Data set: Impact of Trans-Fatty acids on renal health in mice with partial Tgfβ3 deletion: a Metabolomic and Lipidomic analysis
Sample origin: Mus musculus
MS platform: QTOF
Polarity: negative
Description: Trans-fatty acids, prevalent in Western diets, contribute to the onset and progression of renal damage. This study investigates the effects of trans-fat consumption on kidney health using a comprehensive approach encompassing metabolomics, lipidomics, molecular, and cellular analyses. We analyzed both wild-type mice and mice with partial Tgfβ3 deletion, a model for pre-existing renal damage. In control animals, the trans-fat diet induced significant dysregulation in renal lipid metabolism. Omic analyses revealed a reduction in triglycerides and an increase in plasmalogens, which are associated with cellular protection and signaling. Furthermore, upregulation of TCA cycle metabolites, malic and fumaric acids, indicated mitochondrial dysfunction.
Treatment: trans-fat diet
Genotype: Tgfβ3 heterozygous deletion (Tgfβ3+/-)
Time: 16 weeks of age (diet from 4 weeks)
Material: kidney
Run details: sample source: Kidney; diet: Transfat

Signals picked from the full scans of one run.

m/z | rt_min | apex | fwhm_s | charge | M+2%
227.913 | 33.63 | 1.7e3 | 37 | - | -
226.922 | 33.63 | 1.3e3 | 45 | - | -
184.878 | 33.63 | 1.1e3 | 13 | - | -
243.890 | 33.63 | 1.1e3 | 24 | - | -
347.954 | 33.63 | 9.7e2 | 5 | - | -
184.890 | 33.63 | 8.8e2 | 8 | - | -
252.940 | 33.63 | 8.8e2 | 5 | - | -
182.917 | 33.65 | 1.8e3 | 19 | - | -
318.980 | 33.65 | 1.4e3 | 29 | - | -
213.916 | 33.65 | 1.4e3 | 17 | - | -
377.950 | 33.65 | 1.2e3 | 16 | - | -
620.963 | 33.65 | 1.1e3 | 12 | - | -
400.973 | 33.65 | 1.0e3 | 63 | - | -
196.914 | 33.65 | 8.9e2 | 9 | - | -
135.903 | 33.66 | 3.8e3 | 20 | - | -
338.875 | 33.66 | 3.1e3 | 78 | - | -
447.974 | 33.66 | 2.4e3 | 13 | 1 | -
451.970 | 33.66 | 1.2e3 | 20 | - | -
371.958 | 33.66 | 1.2e3 | 18 | - | -
720.956 | 33.68 | 1.1e3 | 16 | - | -
329.959 | 33.70 | 1.9e3 | 15 | - | -
381.232 | 33.70 | 1.4e3 | 9 | - | -
114.949 | 33.70 | 1.2e3 | 54 | - | -
175.962 | 33.70 | 1.1e3 | 19 | - | -
207.975 | 33.70 | 1.1e3 | 10 | - | -
86.954 | 33.70 | 9.3e2 | 55 | - | -
290.933 | 33.70 | 8.7e2 | 7 | - | -
269.131 | 33.71 | 2.1e3 | 23 | - | -
670.959 | 33.71 | 1.1e3 | 15 | - | -
386.983 | 33.71 | 1.0e3 | 14 | - | -
188.948 | 33.71 | 9.6e2 | 20 | - | -
257.008 | 33.73 | 1.7e3 | 141 | - | -
195.026 | 33.73 | 1.1e3 | 55 | - | -
204.957 | 33.73 | 9.1e2 | 11 | - | -
410.956 | 33.73 | 8.7e2 | 35 | - | -
166.994 | 33.75 | 3.7e3 | 60 | - | -
789.946 | 33.75 | 1.5e3 | 31 | - | -
482.815 | 33.75 | 1.4e3 | 35 | - | -
162.951 | 33.75 | 9.4e2 | 110 | - | -
439.909 | 33.75 | 9.3e2 | 10 | - | -
140.995 | 33.75 | 8.8e2 | 59 | - | -
332.175 | 33.76 | 1.2e3 | 55 | - | -
336.868 | 33.76 | 9.4e2 | 5 | - | -
123.005 | 33.78 | 2.9e3 | 73 | - | -
160.990 | 33.78 | 2.7e3 | 79 | - | -
130.889 | 33.78 | 1.8e3 | 68 | - | -
57.951 | 33.78 | 1.5e3 | 39 | - | -
253.999 | 33.78 | 1.3e3 | 50 | - | -
66.995 | 33.78 | 1.1e3 | 43 | - | -
224.908 | 33.78 | 9.3e2 | 40 | - | -
204.981 | 33.80 | 2.9e3 | 130 | - | -
262.859 | 33.80 | 2.4e3 | 84 | - | -
105.014 | 33.80 | 2.3e3 | 54 | - | -
207.990 | 33.80 | 1.1e3 | 10 | - | -
209.930 | 33.80 | 9.8e2 | 13 | - | -
148.963 | 33.80 | 9.4e2 | 36 | - | -
119.010 | 33.81 | 2.0e3 | 43 | - | -
263.866 | 33.81 | 1.5e3 | 57 | - | -
262.911 | 33.81 | 1.5e3 | 25 | - | -
202.929 | 33.81 | 1.3e3 | 41 | - | -
208.916 | 33.81 | 1.2e3 | 42 | - | -
179.910 | 33.81 | 1.2e3 | 33 | - | -
96.939 | 33.81 | 1.0e3 | 40 | - | -
158.942 | 33.81 | 9.9e2 | 11 | - | -
132.941 | 33.81 | 9.8e2 | 46 | - | -
262.971 | 33.81 | 8.9e2 | 6 | - | -
188.933 | 33.81 | 8.9e2 | 38 | - | -
129.881 | 33.83 | 2.2e3 | 50 | - | -
137.987 | 33.83 | 1.1e3 | 46 | - | -
218.869 | 33.85 | 3.1e3 | 89 | - | -
200.998 | 33.85 | 2.6e3 | 181 | - | -
174.878 | 33.85 | 2.4e3 | 72 | - | -
297.901 | 33.85 | 1.4e3 | 22 | - | -
291.884 | 33.85 | 1.1e3 | 36 | - | -
144.944 | 33.85 | 1.0e3 | 53 | - | -
307.969 | 33.85 | 9.4e2 | 82 | - | -
353.860 | 33.85 | 9.2e2 | 23 | - | -
90.998 | 33.86 | 3.3e3 | 66 | - | -
221.025 | 33.86 | 1.6e3 | 46 | - | -
327.970 | 33.86 | 1.4e3 | 42 | - | -
203.956 | 33.88 | 1.3e3 | 25 | - | -
100.953 | 33.88 | 1.3e3 | 14 | - | -
238.979 | 33.90 | 9.3e2 | 19 | - | -
281.969 | 33.91 | 2.6e3 | 115 | 1 | -
311.963 | 33.91 | 1.4e3 | 63 | - | -
237.977 | 33.91 | 1.2e3 | 91 | - | -
177.975 | 33.91 | 9.1e2 | 43 | - | -
283.009 | 33.93 | 1.5e3 | 103 | - | -
264.906 | 33.93 | 1.0e3 | 81 | - | -
146.955 | 33.95 | 3.1e3 | 15 | - | -
183.008 | 33.95 | 2.5e3 | 86 | - | -
253.921 | 33.95 | 1.7e3 | 60 | - | -
196.970 | 33.96 | 1.2e3 | 30 | - | -
810.530 | 33.96 | 1.1e3 | 55 | - | -
178.957 | 33.96 | 1.0e3 | 77 | - | -
177.035 | 33.96 | 9.3e2 | 9 | - | -
256.012 | 33.98 | 2.8e3 | 215 | - | -
209.006 | 33.98 | 1.2e3 | 49 | - | -
221.967 | 34.00 | 1.8e3 | 14 | - | -
350.863 | 34.00 | 8.7e2 | 26 | - | -
310.965 | 34.01 | 2.2e3 | 198 | - | -
233.948 | 34.01 | 8.8e2 | 44 | - | -
258.935 | 34.03 | 1.3e3 | 33 | - | -
230.012 | 34.03 | 9.7e2 | 91 | - | -
238.951 | 34.03 | 9.1e2 | 13 | - | -
207.975 | 34.03 | 8.8e2 | 12 | - | -
265.972 | 34.05 | 3.4e3 | 133 | - | -
297.905 | 34.05 | 1.2e3 | 10 | - | -
209.928 | 34.05 | 1.2e3 | 45 | - | -
310.985 | 34.06 | 1.3e3 | 5 | - | -
239.018 | 34.06 | 1.0e3 | 52 | - | -
316.970 | 34.10 | 9.9e2 | 21 | - | -
482.820 | 34.10 | 9.0e2 | 12 | - | -
164.896 | 34.11 | 9.0e2 | 25 | - | -
182.917 | 34.13 | 1.1e3 | 12 | - | -
128.975 | 34.15 | 2.7e3 | 235 | - | -
218.884 | 34.21 | 1.4e3 | 34 | - | -
262.912 | 34.21 | 1.2e3 | 84 | - | -
146.955 | 34.25 | 2.6e3 | 16 | - | -
266.970 | 34.25 | 9.1e2 | 94 | - | -
100.953 | 34.26 | 1.2e3 | 47 | - | -
340.985 | 34.28 | 1.4e3 | 198 | - | -
143.898 | 34.33 | 9.9e2 | 96 | - | -
357.984 | 34.38 | 1.4e3 | 99 | - | -
386.984 | 34.38 | 1.3e3 | 115 | - | -
164.895 | 34.38 | 9.4e2 | 26 | - | -
241.072 | 34.40 | 1.2e3 | 49 | - | -
152.994 | 34.41 | 1.7e3 | 28 | - | -
311.039 | 34.41 | 9.1e2 | 162 | - | -
140.960 | 34.43 | 9.7e2 | 23 | - | -
325.005 | 34.43 | 9.2e2 | 51 | - | -
426.892 | 34.45 | 1.3e3 | 64 | - | -
255.944 | 34.46 | 1.2e3 | 17 | - | -
207.975 | 34.46 | 9.5e2 | 27 | - | -
384.953 | 34.48 | 1.2e3 | 8 | - | -
126.979 | 34.48 | 1.1e3 | 80 | - | -
332.029 | 34.48 | 9.5e2 | 38 | - | -
310.986 | 34.51 | 1.4e3 | 131 | - | -
297.902 | 34.53 | 1.2e3 | 37 | - | -
184.003 | 34.56 | 1.8e3 | 72 | - | -
152.994 | 34.61 | 1.8e3 | 25 | - | -
248.583 | 34.63 | 1.6e3 | 33 | - | -
151.890 | 34.63 | 1.5e3 | 115 | - | -
327.970 | 34.63 | 1.3e3 | 90 | - | -
182.916 | 34.63 | 9.7e2 | 29 | - | -
533.033 | 34.63 | 8.9e2 | 34 | - | -
221.968 | 34.64 | 1.4e3 | 7 | - | -
158.940 | 34.64 | 1.1e3 | 19 | - | -
148.964 | 34.64 | 1.0e3 | 21 | - | -
146.955 | 34.68 | 2.3e3 | 14 | - | -
235.925 | 34.69 | 2.2e3 | 27 | - | -
644.959 | 34.73 | 3.1e3 | 223 | - | -
254.000 | 34.73 | 9.4e2 | 103 | - | -
432.002 | 34.78 | 1.0e3 | 56 | - | -
336.858 | 34.78 | 9.3e2 | 16 | - | -
154.991 | 34.79 | 3.1e3 | 9 | - | -
221.969 | 34.88 | 1.5e3 | 28 | - | -
253.922 | 34.93 | 1.5e3 | 21 | - | -
242.984 | 34.94 | 9.0e2 | 23 | - | -
181.977 | 35.04 | 1.4e3 | 56 | - | -
154.991 | 35.06 | 3.3e3 | 29 | - | -
100.953 | 35.13 | 1.0e3 | 31 | - | -
266.151 | 35.16 | 9.4e2 | 124 | - | -
365.919 | 35.24 | 1.0e3 | 72 | - | -
311.966 | 35.26 | 9.6e2 | 7 | - | -
218.885 | 35.31 | 1.2e3 | 103 | - | -
160.894 | 35.31 | 9.3e2 | 80 | - | -
256.953 | 35.33 | 1.2e3 | 101 | - | -
176.950 | 35.34 | 1.5e3 | 54 | - | -
164.929 | 35.34 | 9.9e2 | 41 | - | -
177.975 | 35.34 | 9.1e2 | 16 | - | -
431.977 | 35.38 | 1.3e3 | 108 | - | -
253.922 | 35.46 | 1.2e3 | 20 | - | -
371.956 | 35.51 | 9.0e2 | 155 | - | -
377.049 | 35.53 | 1.0e3 | 135 | - | -
248.964 | 35.58 | 1.0e3 | 62 | - | -
253.920 | 35.59 | 1.6e3 | 10 | - | -
297.904 | 35.59 | 1.2e3 | 47 | - | -
255.943 | 35.61 | 1.3e3 | 109 | - | -
307.969 | 35.61 | 8.8e2 | 100 | - | -
221.971 | 35.63 | 1.2e3 | 29 | - | -
152.994 | 35.69 | 1.4e3 | 74 | - | -
176.953 | 35.69 | 8.8e2 | 18 | - | -
242.983 | 35.73 | 9.8e2 | 47 | - | -
938.932 | 35.76 | 2.2e3 | 91 | - | -
420.846 | 35.76 | 1.1e3 | 121 | - | -
99.945 | 35.79 | 8.7e2 | 11 | - | -
146.956 | 35.83 | 2.1e3 | 31 | - | -
154.991 | 35.86 | 3.2e3 | 11 | - | -
182.916 | 35.86 | 1.1e3 | 71 | - | -
100.953 | 35.93 | 9.0e2 | 13 | - | -
330.954 | 35.94 | 1.9e3 | 174 | - | -
236.952 | 35.96 | 1.6e3 | 125 | - | -
221.970 | 35.98 | 1.1e3 | 23 | - | -
138.907 | 35.99 | 9.4e2 | 42 | - | -
386.982 | 36.03 | 9.0e2 | 24 | - | -
239.905 | 36.11 | 2.0e3 | 166 | - | -
365.915 | 36.13 | 9.4e2 | 12 | - | -
235.925 | 36.18 | 1.7e3 | 30 | - | -
154.990 | 36.28 | 2.8e3 | 13 | - | -
248.965 | 36.28 | 9.1e2 | 54 | - | -
196.970 | 36.33 | 8.9e2 | 50 | - | -
102.934 | 36.34 | 9.7e2 | 36 | - | -
221.970 | 36.34 | 8.7e2 | 7 | - | -
152.995 | 36.36 | 1.3e3 | 7 | - | -
208.916 | 36.36 | 9.0e2 | 5 | - | -
180.899 | 36.44 | 1.4e3 | 17 | - | -
176.950 | 36.44 | 1.1e3 | 49 | - | -
100.953 | 36.44 | 9.6e2 | 15 | - | -
235.925 | 36.48 | 1.8e3 | 8 | - | -
164.930 | 36.48 | 1.4e3 | 95 | - | -
239.903 | 36.53 | 1.3e3 | 6 | - | -
304.031 | 36.53 | 1.1e3 | 190 | - | -
255.943 | 36.54 | 1.3e3 | 78 | - | -
218.887 | 36.56 | 8.7e2 | 7 | - | -
256.953 | 36.59 | 1.5e3 | 74 | - | -
297.903 | 36.61 | 1.1e3 | 44 | - | -
239.906 | 36.64 | 1.7e3 | 10 | - | -
182.914 | 36.73 | 9.0e2 | 23 | - | -
151.890 | 36.74 | 1.3e3 | 70 | - | -
204.958 | 36.74 | 8.7e2 | 41 | - | -
331.982 | 36.78 | 8.9e2 | 95 | - | -
253.921 | 36.83 | 1.7e3 | 173 | - | -
239.904 | 36.83 | 1.4e3 | 7 | - | -
209.929 | 36.83 | 1.0e3 | 253 | - | -
221.973 | 36.89 | 1.3e3 | 10 | - | -
120.939 | 36.94 | 8.6e2 | 38 | - | -
102.934 | 36.99 | 1.0e3 | 8 | - | -
146.956 | 37.04 | 1.8e3 | 16 | - | -
152.994 | 37.11 | 1.2e3 | 15 | - | -
194.923 | 37.26 | 8.7e2 | 34 | - | -
164.930 | 37.28 | 1.2e3 | 48 | - | -
152.994 | 37.28 | 1.1e3 | 8 | - | -
102.934 | 37.28 | 8.9e2 | 13 | - | -
221.968 | 37.33 | 8.7e2 | 8 | - | -
221.975 | 37.34 | 8.9e2 | 7 | - | -
289.909 | 37.41 | 9.3e2 | 11 | - | -
140.942 | 37.43 | 1.1e3 | 142 | - | -
242.978 | 37.46 | 9.7e2 | 37 | - | -
152.995 | 37.48 | 1.1e3 | 18 | - | -
235.925 | 37.51 | 1.8e3 | 37 | - | -
186.934 | 37.56 | 9.6e2 | 147 | - | -
386.984 | 37.56 | 9.3e2 | 37 | - | -
137.987 | 37.66 | 1.0e3 | 62 | - | -
310.985 | 37.68 | 8.8e2 | 24 | - | -
176.951 | 37.69 | 8.7e2 | 10 | - | -
297.900 | 37.71 | 9.6e2 | 40 | - | -
292.983 | 37.81 | 1.2e3 | 127 | - | -
283.009 | 37.84 | 9.6e2 | 134 | - | -
170.971 | 37.86 | 9.0e2 | 33 | - | -
221.974 | 37.88 | 9.3e2 | 15 | - | -
122.950 | 38.04 | 9.3e2 | 57 | - | -
158.950 | 38.11 | 9.5e2 | 22 | - | -
221.972 | 38.13 | 9.4e2 | 26 | - | -
180.900 | 38.21 | 1.8e3 | 157 | - | -
292.985 | 38.31 | 9.0e2 | 15 | - | -
151.890 | 38.34 | 1.2e3 | 86 | - | -
235.925 | 38.38 | 1.8e3 | 30 | - | -
283.008 | 38.41 | 8.7e2 | 24 | - | -
310.986 | 38.43 | 9.1e2 | 45 | - | -
420.845 | 38.54 | 9.1e2 | 105 | - | -
181.977 | 38.58 | 9.0e2 | 11 | - | -
243.889 | 38.63 | 8.7e2 | 25 | - | -
239.905 | 38.64 | 1.8e3 | 61 | - | -
248.964 | 38.64 | 1.1e3 | 138 | - | -
235.925 | 38.68 | 1.4e3 | 7 | - | -
253.919 | 38.68 | 1.2e3 | 7 | - | -
117.932 | 38.68 | 1.0e3 | 125 | - | -
236.951 | 38.69 | 1.4e3 | 45 | - | -
221.971 | 38.73 | 1.1e3 | 21 | - | -
283.008 | 38.73 | 9.5e2 | 36 | - | -
227.912 | 38.73 | 9.2e2 | 26 | - | -
152.994 | 38.79 | 1.0e3 | 32 | - | -
176.955 | 38.83 | 8.7e2 | 8 | - | -
154.991 | 38.84 | 2.1e3 | 43 | - | -
253.921 | 38.84 | 1.7e3 | 23 | - | -
102.934 | 38.86 | 1.1e3 | 94 | - | -
235.925 | 38.96 | 1.7e3 | 25 | - | -
236.952 | 38.96 | 1.4e3 | 30 | - | -
255.944 | 38.99 | 1.1e3 | 65 | - | -
258.987 | 39.01 | 8.7e2 | 35 | - | -
221.972 | 39.04 | 8.7e2 | 4 | - | -
221.969 | 39.21 | 9.0e2 | 12 | - | -
236.953 | 39.23 | 1.1e3 | 14 | - | -
327.184 | 39.26 | 1.2e3 | 245 | - | -
154.991 | 39.28 | 1.8e3 | 18 | - | -
283.008 | 39.36 | 1.0e3 | 11 | - | -
258.914 | 39.43 | 9.1e2 | 17 | - | -
152.994 | 39.44 | 9.6e2 | 14 | - | -
186.934 | 39.51 | 1.0e3 | 121 | - | -
310.986 | 39.54 | 9.2e2 | 32 | - | -
262.862 | 39.54 | 9.1e2 | 10 | - | -
146.956 | 39.59 | 1.5e3 | 7 | - | -
151.888 | 39.59 | 9.7e2 | 6 | - | -
152.994 | 39.73 | 9.4e2 | 11 | - | -
93.035 | 39.81 | 2.7e3 | 8 | - | -
221.969 | 39.84 | 9.8e2 | 16 | - | -
